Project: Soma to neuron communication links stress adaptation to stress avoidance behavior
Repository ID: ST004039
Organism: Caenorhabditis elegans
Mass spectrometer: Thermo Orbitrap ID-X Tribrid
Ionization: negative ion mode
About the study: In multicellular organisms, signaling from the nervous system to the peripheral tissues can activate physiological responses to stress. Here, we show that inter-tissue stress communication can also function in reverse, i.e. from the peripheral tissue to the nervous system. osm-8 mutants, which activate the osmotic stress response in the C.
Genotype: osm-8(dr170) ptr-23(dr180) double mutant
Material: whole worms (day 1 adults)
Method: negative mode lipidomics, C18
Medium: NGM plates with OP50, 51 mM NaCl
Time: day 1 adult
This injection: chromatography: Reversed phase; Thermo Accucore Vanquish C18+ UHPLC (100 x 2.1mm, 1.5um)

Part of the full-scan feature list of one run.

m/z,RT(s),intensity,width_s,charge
353.160,321,4.9e4,49,-
923.584,321,4.8e4,11,-
393.277,322,2.9e5,8,-
403.306,322,1.5e5,9,-
613.541,322,1.5e5,8,-
479.337,322,1.2e5,8,-
474.128,322,1.0e5,8,-
859.553,322,9.2e4,29,-
395.274,322,8.4e4,6,-
305.248,322,7.5e4,20,-
443.338,322,6.1e4,15,-
895.553,322,5.5e4,8,-
299.006,322,5.0e4,40,-
389.145,322,4.8e4,27,-
429.285,322,4.5e4,32,-
257.212,322,4.5e4,29,-
641.572,324,1.4e5,8,1
733.483,324,4.8e4,11,-
288.117,324,4.6e4,26,-
868.533,324,4.6e4,6,-
293.070,325,4.6e4,6,-
551.307,325,4.5e4,18,-
409.332,325,4.4e4,15,-
870.549,327,1.3e5,18,1
744.481,327,8.4e4,18,-
760.516,328,1.0e5,8,-
854.554,328,6.9e4,52,-
899.583,328,6.1e4,18,-
856.512,330,2.2e5,8,1
722.503,330,1.8e5,6,-
880.570,330,1.6e5,11,1
878.554,330,1.4e5,18,1
755.465,330,8.8e4,40,-
491.213,330,5.5e4,23,-
547.312,330,5.1e4,46,-
978.568,330,4.6e4,6,-
351.251,331,2.0e5,8,-
844.513,331,8.9e4,6,-
543.244,331,4.5e4,12,-
727.434,333,1.7e5,8,-
425.306,333,1.5e5,12,-
832.534,333,6.6e4,18,-
302.133,333,5.0e4,18,-
559.312,333,5.0e4,44,-
404.200,333,4.8e4,44,-
519.317,333,4.6e4,32,-
910.544,336,2.2e5,8,1
844.570,336,1.0e5,11,-
288.117,336,4.9e4,15,-
792.544,338,2.0e5,8,-
748.518,339,3.5e5,6,1
509.170,339,2.3e5,21,-
856.534,339,1.8e5,12,1
894.549,339,1.5e5,9,1
313.078,339,1.2e5,15,-
305.023,339,6.0e4,62,-
920.564,339,4.7e4,11,-
369.301,341,1.9e5,59,-
577.233,341,1.6e5,11,1
768.481,341,1.4e5,8,1
848.528,341,6.6e4,14,-
846.549,341,5.4e4,9,-
451.415,341,5.2e4,41,-
437.325,341,5.1e4,12,-
395.353,342,1.1e5,14,-
309.134,342,4.5e4,11,-
794.497,344,3.2e5,8,1
522.356,345,4.2e5,6,1
842.554,345,9.4e4,12,-
397.368,345,7.9e4,11,-
840.539,345,6.6e4,8,-
403.161,345,6.0e4,62,-
882.584,345,5.5e4,12,-
575.307,345,5.4e4,72,-
497.384,345,4.9e4,17,-
813.510,345,4.7e4,9,-
898.580,347,2.3e5,15,1
539.468,347,7.1e4,32,-
778.502,347,6.2e4,15,-
358.195,347,5.7e4,41,-
589.323,347,5.1e4,26,-
357.119,347,4.7e4,35,-
535.312,348,5.4e4,72,-
370.304,348,5.0e4,27,-
420.232,348,4.9e4,20,-
485.275,348,4.8e4,29,-
454.193,348,4.5e4,17,-
543.281,348,4.4e4,62,-
475.346,350,2.5e5,6,-
459.270,350,2.1e5,6,1
758.498,350,1.9e5,8,1
579.536,350,1.8e5,9,1
884.564,350,1.8e5,9,1
569.191,350,1.3e5,27,-
862.578,350,9.6e4,21,-
866.554,350,7.9e4,15,-
810.492,350,7.4e4,12,-
443.192,350,7.1e4,47,-
816.538,350,7.1e4,44,-
510.219,350,6.1e4,9,-
376.169,350,6.0e4,59,-
545.260,350,5.8e4,53,-
340.293,350,5.8e4,29,-
513.270,350,5.6e4,21,-
577.286,350,5.6e4,72,-
555.390,350,5.5e4,15,-
539.395,350,5.2e4,8,-
497.348,350,5.1e4,40,-
436.182,350,4.7e4,17,-
405.249,350,4.6e4,21,-
451.255,350,4.4e4,9,-
797.439,351,3.9e5,6,-
541.447,351,1.3e5,9,-
305.124,351,8.9e4,14,-
349.186,351,6.4e4,297,-
928.554,351,6.0e4,9,-
503.213,351,5.5e4,32,-
591.338,351,5.2e4,27,-
904.569,351,4.8e4,26,-
551.271,351,4.6e4,52,-
820.513,351,4.5e4,11,-
848.565,353,8.2e4,12,-
802.523,353,5.4e4,15,-
314.010,353,5.2e4,43,-
258.143,353,4.5e4,12,-
731.465,354,8.0e4,33,-
311.295,354,7.8e4,64,-
353.160,354,5.6e4,21,-
299.006,354,4.5e4,11,-
459.326,356,5.2e4,6,-
920.565,359,8.1e4,6,-
771.501,359,6.6e4,29,-
353.197,359,4.8e4,49,-
429.395,360,7.7e4,6,-
430.216,360,6.1e4,14,-
411.202,360,5.9e4,46,-
331.213,360,5.9e4,46,-
605.317,360,4.4e4,12,-
762.534,362,2.3e5,6,1
427.215,362,2.2e5,8,1
443.263,362,2.1e5,11,-
924.560,362,1.7e5,8,-
565.285,362,1.2e5,11,-
742.562,362,8.6e4,6,1
858.583,362,8.5e4,12,1
557.240,362,6.7e4,11,-
503.268,362,6.5e4,6,-
445.280,362,6.0e4,14,-
844.570,362,5.9e4,11,-
321.192,362,4.8e4,27,-
525.250,363,3.6e5,9,1
506.243,363,2.9e5,8,1
727.518,363,2.7e5,9,1
479.223,363,2.5e5,11,1
359.152,363,2.1e5,9,-
887.501,363,1.8e5,6,1
589.305,363,9.7e4,8,-
533.260,363,9.3e4,18,-
842.554,363,6.8e4,12,-
589.359,363,4.8e4,12,-
698.536,365,1.5e5,8,-
603.321,365,7.3e4,8,-
861.503,365,6.5e4,8,-
359.244,365,6.3e4,73,-
774.529,365,4.7e4,15,-
940.530,366,2.5e5,11,1
782.497,366,2.1e5,9,1
591.302,366,6.3e4,49,-
1022.534,366,4.9e4,9,-
383.316,366,4.8e4,12,-
455.337,366,4.4e4,20,-
882.549,368,2.3e5,8,1
862.543,368,1.4e5,8,-
503.213,368,6.6e4,14,-
459.296,368,5.0e4,15,-
465.431,369,1.9e5,46,-
856.569,369,1.3e5,15,1
764.486,369,1.0e5,6,-
390.312,369,5.9e4,73,-
757.481,369,5.7e4,21,-
454.353,371,1.7e5,8,-
746.497,371,1.4e5,15,1
427.342,372,3.4e5,11,-
808.513,372,3.3e5,14,1
896.565,372,1.3e5,17,1
261.171,372,5.6e4,90,-
463.346,374,2.7e5,12,-
379.252,374,2.4e5,8,-
415.233,374,2.1e5,673,-
880.569,374,1.4e5,11,1
349.150,374,1.3e5,15,-
460.224,374,1.0e5,9,-
515.286,374,9.3e4,11,-
547.312,374,8.9e4,14,-
315.218,374,8.4e4,12,-
452.177,374,8.0e4,11,-
257.066,374,7.7e4,17,-
505.229,374,7.4e4,58,-
561.291,374,7.1e4,38,-
523.276,374,7.1e4,12,-
289.992,374,6.9e4,44,-
499.327,374,6.5e4,27,-
772.512,376,3.3e5,9,1
580.339,376,2.7e5,6,-
512.245,376,2.4e5,9,1
459.224,376,2.0e5,12,-
461.144,376,1.9e5,8,-
325.165,376,1.8e5,15,-
329.124,376,1.7e5,21,-
489.270,376,1.5e5,11,-
385.150,376,1.5e5,6,-
381.241,376,1.5e5,8,-
458.145,376,1.4e5,6,-
465.234,376,1.4e5,12,-
321.155,376,1.4e5,30,-
481.229,376,1.3e5,9,-
413.181,376,1.3e5,17,-
385.186,376,1.3e5,35,-
347.134,376,1.2e5,78,-
671.521,376,1.2e5,8,-
459.143,376,1.2e5,6,-
325.129,376,1.2e5,30,-
256.200,376,1.2e5,9,-
377.218,376,1.1e5,17,-
291.145,376,1.1e5,178,-
345.119,376,1.1e5,12,-
455.145,376,1.1e5,6,-
427.197,376,1.1e5,18,-
355.139,376,1.1e5,18,-
315.108,376,1.0e5,29,-
447.260,376,9.5e4,32,-
289.093,376,8.9e4,14,-
607.296,376,8.8e4,20,-
413.291,376,8.4e4,15,-
299.259,376,8.0e4,14,-
683.476,376,7.9e4,6,-
408.151,376,7.8e4,18,-
334.159,376,7.7e4,26,-
281.103,376,7.0e4,17,-
466.434,376,6.9e4,33,-
507.281,376,6.7e4,14,-
280.236,376,6.5e4,27,-
555.390,376,5.9e4,11,-
459.187,376,5.2e4,17,-
557.333,376,4.9e4,24,-
283.245,377,3.5e5,8,-
283.282,377,2.8e5,9,-
625.578,377,2.7e5,6,-
283.248,377,2.1e5,12,-
305.160,377,1.8e5,496,-
283.287,377,1.8e5,6,-
441.253,377,1.8e5,9,-
333.192,377,1.7e5,11,-
385.223,377,1.3e5,12,-
383.189,377,1.3e5,8,-
329.197,377,1.3e5,17,-
368.242,377,1.2e5,9,-
876.595,377,1.2e5,20,1
495.442,377,1.1e5,30,-
549.291,377,1.1e5,9,-
258.106,377,9.6e4,9,-
388.206,377,9.2e4,9,-
271.082,377,8.1e4,29,-
332.143,377,8.0e4,266,-
437.239,377,7.5e4,20,-
311.114,377,7.0e4,21,-
395.316,377,6.7e4,15,-
910.580,379,2.0e5,9,1
283.228,379,1.3e5,12,-
866.554,379,8.4e4,20,-
416.237,379,4.9e4,65,-
719.465,380,4.5e4,11,-
762.534,382,4.0e5,8,1
846.528,382,3.0e5,9,1
411.348,382,2.7e5,8,1
764.486,382,5.2e4,6,-
369.337,383,4.2e5,15,1
796.512,386,2.6e5,12,1
750.534,386,2.3e5,6,-
799.455,386,9.0e4,9,-
900.596,386,8.7e4,9,-
916.531,386,8.6e4,11,1
886.580,386,8.2e4,30,-
270.252,386,5.0e4,14,-
698.536,388,1.9e5,8,1
757.464,388,1.2e5,9,-
870.549,388,7.1e4,6,-
860.600,388,4.7e4,8,-
536.372,389,3.0e5,8,1
754.501,389,5.9e4,9,-
605.318,389,5.1e4,41,-
369.228,389,5.1e4,26,-
1048.549,389,4.9e4,6,-
478.237,389,4.7e4,76,-
479.249,389,4.5e4,43,-
257.240,391,5.6e4,50,-
305.124,391,5.5e4,14,-
321.192,391,5.0e4,90,-
453.358,391,5.0e4,21,-
966.546,392,3.7e5,18,1
411.384,392,2.3e5,8,-
325.311,392,1.8e5,27,1
411.311,392,6.8e4,56,-
860.500,392,4.9e4,14,-
551.307,392,4.5e4,12,-
872.543,394,1.6e5,11,-
888.522,394,5.7e4,15,-
587.307,394,5.5e4,18,-
785.516,394,5.4e4,15,-
489.306,394,5.0e4,18,-
587.489,395,1.9e5,9,1
896.565,395,1.4e5,14,1
884.600,395,1.2e5,12,1
413.254,395,6.9e4,20,-
353.306,395,6.2e4,30,-
559.276,395,5.8e4,256,-
257.212,395,5.2e4,12,-
309.280,397,3.0e5,8,-
870.528,397,2.0e5,12,1
311.295,397,1.4e5,12,-
383.244,397,7.5e4,64,-
388.205,397,7.3e4,97,-
455.337,397,7.2e4,23,-
497.384,397,5.2e4,11,-
477.307,397,4.7e4,6,-
461.275,398,1.3e5,245,-
535.276,398,1.3e5,489,-
423.326,398,9.3e4,12,-
395.316,398,6.3e4,21,-
499.327,398,5.8e4,17,-
397.259,398,5.3e4,231,-
820.512,398,5.1e4,30,-
296.267,398,4.5e4,23,-
774.529,400,1.3e5,32,1
887.518,400,8.7e4,17,-
968.553,400,8.5e4,18,-
620.414,401,2.2e5,6,-
679.434,401,1.0e5,11,-
773.516,401,6.4e4,31,-
523.276,401,5.6e4,9,-
389.145,403,5.0e4,40,-
733.481,404,7.5e4,53,-
442.362,404,5.4e4,6,-
910.580,404,5.2e4,6,-
898.580,404,4.8e4,6,-
845.506,406,1.5e5,8,1
844.570,406,1.4e5,8,-
573.328,406,5.5e4,108,-
290.132,406,4.9e4,37,-
880.570,408,1.4e5,11,1
750.534,409,2.9e5,8,1
784.512,409,2.3e5,12,1
415.160,409,5.2e4,26,-
551.307,409,5.1e4,20,-
1024.549,411,5.5e4,20,-
705.449,412,2.2e5,11,1
888.596,412,1.5e5,9,1
810.507,412,1.3e5,8,1
794.497,412,1.0e5,11,1
437.342,412,9.4e4,20,1
445.353,414,2.1e5,8,-
314.010,414,6.8e4,94,-
818.497,415,9.6e4,6,-
313.078,415,8.4e4,12,-
900.595,415,7.7e4,8,-
563.235,417,4.0e5,9,1
938.575,417,1.1e5,8,-
712.551,417,1.0e5,9,-
535.312,417,6.6e4,308,-
427.270,417,5.8e4,49,-
776.547,418,1.6e5,9,-
760.549,418,7.5e4,8,-
700.551,418,6.1e4,6,-
523.362,418,6.1e4,9,-
433.171,418,4.5e4,29,-
775.455,420,8.8e4,9,-
1025.552,420,4.6e4,17,-
339.326,421,1.3e5,47,-
260.122,421,1.1e5,437,-
863.519,421,7.8e4,23,1
467.374,421,7.0e4,84,-
577.286,421,5.9e4,73,-
453.358,421,5.9e4,40,-
483.369,421,4.9e4,82,-
507.281,421,4.8e4,91,-
369.228,421,4.8e4,20,-
474.242,421,4.6e4,27,-
296.267,421,4.4e4,21,-
942.546,423,3.5e5,21,1
846.528,423,1.0e5,11,1
583.189,423,9.3e4,14,-
700.491,423,8.9e4,6,-
517.229,423,8.1e4,32,-
473.202,423,7.9e4,102,-
463.254,423,7.7e4,329,-
573.394,423,7.4e4,8,-
561.328,423,6.0e4,129,-
371.134,423,5.3e4,49,-
836.499,423,5.1e4,18,-
513.307,423,4.8e4,26,-
